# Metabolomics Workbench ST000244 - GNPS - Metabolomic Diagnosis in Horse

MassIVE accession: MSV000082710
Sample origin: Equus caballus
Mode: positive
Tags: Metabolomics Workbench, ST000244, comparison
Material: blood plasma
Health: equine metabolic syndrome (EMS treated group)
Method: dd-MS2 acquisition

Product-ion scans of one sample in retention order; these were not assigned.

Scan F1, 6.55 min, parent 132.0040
# DOMINANT, > 40 %
72.9380	90.9484	97.0102	113.9642
# INTERMEDIATE, 10–40 %
56.9657	77.0136	86.0971	88.0049	88.0238	89.0027	98.0078	108.9588
# MINOR, ≤ 10 %
79.0187	85.0655	85.0768	85.0847	86.0189	86.0688	87.0048	98.0186	99.0037	106.0154	107.0132	115.9644	116.9721	122.0194

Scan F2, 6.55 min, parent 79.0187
# DOMINANT, > 40 %
56.9659	76.5162
# INTERMEDIATE, 10–40 %
67.5109
# MINOR, ≤ 10 %
58.5057

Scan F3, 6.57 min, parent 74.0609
# DOMINANT, > 40 %
56.0504	74.0609
# INTERMEDIATE, 10–40 %
57.0343
# MINOR, ≤ 10 %
52.8010	56.9657	57.0457	57.8792	58.0297	59.5221	68.1396	68.5271	68.5445	68.7129	71.0299

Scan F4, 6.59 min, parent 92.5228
# DOMINANT, > 40 %
60.9585
# INTERMEDIATE, 10–40 %
56.9656	58.9616	71.0297	84.9602	90.0201
# MINOR, ≤ 10 %
59.9617	68.0123	80.0169	80.0349	81.0149	88.9298

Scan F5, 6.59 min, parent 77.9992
# DOMINANT, > 40 %
56.9656
# INTERMEDIATE, 10–40 %
67.5106
# MINOR, ≤ 10 %
58.5054	60.0451

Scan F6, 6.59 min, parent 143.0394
# DOMINANT, > 40 %
84.9602
# INTERMEDIATE, 10–40 %
56.9656	79.0185	88.0236	102.9706	120.0237	120.9809
# MINOR, ≤ 10 %
70.0130	97.0080	97.0289	138.9911

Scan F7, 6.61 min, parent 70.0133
# DOMINANT, > 40 %
56.9658
# INTERMEDIATE, 10–40 %
67.5109
# MINOR, ≤ 10 %
53.2527

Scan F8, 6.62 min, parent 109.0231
# DOMINANT, > 40 %
87.0049
# INTERMEDIATE, 10–40 %
96.0101
# MINOR, ≤ 10 %
72.9380	77.9995	86.0073	90.9484

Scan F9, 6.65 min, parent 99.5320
# DOMINANT, > 40 %
56.9658
# INTERMEDIATE, 10–40 %
79.0188	87.0049	88.0239	96.0099
# MINOR, ≤ 10 %
72.9379	86.0185	90.9484	97.0100	97.0291

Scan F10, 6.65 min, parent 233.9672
# DOMINANT, > 40 %
187.0870
# INTERMEDIATE, 10–40 %
188.0905	211.9414
# MINOR, ≤ 10 %
70.0658	84.9606	102.9701	130.0874	158.0600	188.9251	193.9302	202.1568	210.9510	228.9621

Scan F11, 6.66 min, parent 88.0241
# DOMINANT, > 40 %
56.9658
# MINOR, ≤ 10 %
70.0661	77.0138	79.0187	86.0189	88.0240

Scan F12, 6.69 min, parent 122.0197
# DOMINANT, > 40 %
56.9658	79.0188	88.0240
# INTERMEDIATE, 10–40 %
70.0135
# MINOR, ≤ 10 %
97.0292	122.0198

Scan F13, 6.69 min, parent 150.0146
# DOMINANT, > 40 %
122.0199	150.0148
# INTERMEDIATE, 10–40 %
99.0041	125.9617	128.0199
# MINOR, ≤ 10 %
71.9303	72.9381	80.9936	89.9405	90.9482	97.0085	100.0253	104.0092	105.0040	107.9509	118.0358	123.0148	131.9749	132.0041	146.0307

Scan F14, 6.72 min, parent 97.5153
# DOMINANT, > 40 %
56.9659	87.0049
# INTERMEDIATE, 10–40 %
72.9381	96.0102
# MINOR, ≤ 10 %
55.9355	86.0073	90.9485	95.0126

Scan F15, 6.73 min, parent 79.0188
# DOMINANT, > 40 %
56.9656	76.5158
# INTERMEDIATE, 10–40 %
67.5106
# MINOR, ≤ 10 %
58.5055	74.9760	79.0185

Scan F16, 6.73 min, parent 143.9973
# DOMINANT, > 40 %
84.9603	122.0194
# INTERMEDIATE, 10–40 %
56.9656	79.0185	88.0237	102.9706	120.9810
# MINOR, ≤ 10 %
97.0080	97.0288	120.0238	121.9664

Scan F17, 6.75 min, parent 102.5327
# DOMINANT, > 40 %
56.9656	88.0236
# INTERMEDIATE, 10–40 %
79.0184
# MINOR, ≤ 10 %
61.0404	70.0132	97.0289

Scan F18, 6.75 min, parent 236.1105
# DOMINANT, > 40 %
190.1058
# INTERMEDIATE, 10–40 %
136.0759	172.9526	190.9635	236.1098
# MINOR, ≤ 10 %
84.9608	94.0661	146.0607	150.0552	174.0556	189.0990	191.1102	192.0658	211.9417

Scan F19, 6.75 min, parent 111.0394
# DOMINANT, > 40 %
56.9658	87.0049	88.0239
# INTERMEDIATE, 10–40 %
79.0186	88.0049	96.0101	97.0103
# MINOR, ≤ 10 %
72.9380	77.0135	86.0189	97.0290	98.0079

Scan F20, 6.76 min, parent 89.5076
# DOMINANT, > 40 %
56.9657
# MINOR, ≤ 10 %
72.0817	74.9762	79.0187	87.0048

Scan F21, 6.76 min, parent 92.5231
# DOMINANT, > 40 %
60.9586
# INTERMEDIATE, 10–40 %
56.9657	58.9617	84.9603	90.0203
# MINOR, ≤ 10 %
71.0298	72.0287	89.1099

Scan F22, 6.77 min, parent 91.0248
# DOMINANT, > 40 %
56.9657
# INTERMEDIATE, 10–40 %
88.0239
# MINOR, ≤ 10 %
79.0185

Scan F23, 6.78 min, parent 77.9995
# DOMINANT, > 40 %
56.9658
# INTERMEDIATE, 10–40 %
67.5109
# MINOR, ≤ 10 %
58.5054	60.0454	74.9763

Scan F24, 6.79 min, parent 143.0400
# DOMINANT, > 40 %
79.0187	84.9605	88.0240
# INTERMEDIATE, 10–40 %
56.9658	102.9710	120.0242	120.9814
# MINOR, ≤ 10 %
70.0134	97.0084	97.0291	138.9918

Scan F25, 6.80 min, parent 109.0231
# DOMINANT, > 40 %
87.0048
# INTERMEDIATE, 10–40 %
96.0101
# MINOR, ≤ 10 %
72.9380	77.9994	86.0073	95.0126

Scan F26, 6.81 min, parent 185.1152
# DOMINANT, > 40 %
84.9605
# INTERMEDIATE, 10–40 %
102.9709	120.9813	143.9972
# MINOR, ≤ 10 %
116.9725	117.9802	125.9868	138.9918	162.0080	185.1149

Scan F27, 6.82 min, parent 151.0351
# DOMINANT, > 40 %
117.0263
# INTERMEDIATE, 10–40 %
56.9657	95.0609	99.0037	100.0251	108.0211	122.0196	126.0317	128.0194	146.0303
# MINOR, ≤ 10 %
84.9606	87.0048	97.0096	105.0038	113.9643	118.0352	123.0143	131.9745

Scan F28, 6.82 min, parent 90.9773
# DOMINANT, > 40 %
56.9657
# MINOR, ≤ 10 %
79.0187	88.0238

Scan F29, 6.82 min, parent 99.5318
# DOMINANT, > 40 %
56.9657
# INTERMEDIATE, 10–40 %
79.0185	87.0047	88.0238
# MINOR, ≤ 10 %
72.9378	86.0184	96.0098	97.0100

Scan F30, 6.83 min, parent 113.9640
# DOMINANT, > 40 %
71.0299	72.9379	80.0351
# INTERMEDIATE, 10–40 %
90.9483	91.0580
# MINOR, ≤ 10 %
55.9353	56.9656	60.9585	68.0502	69.0707	73.0476	85.0655	90.0203	99.0067	108.9587	113.9642
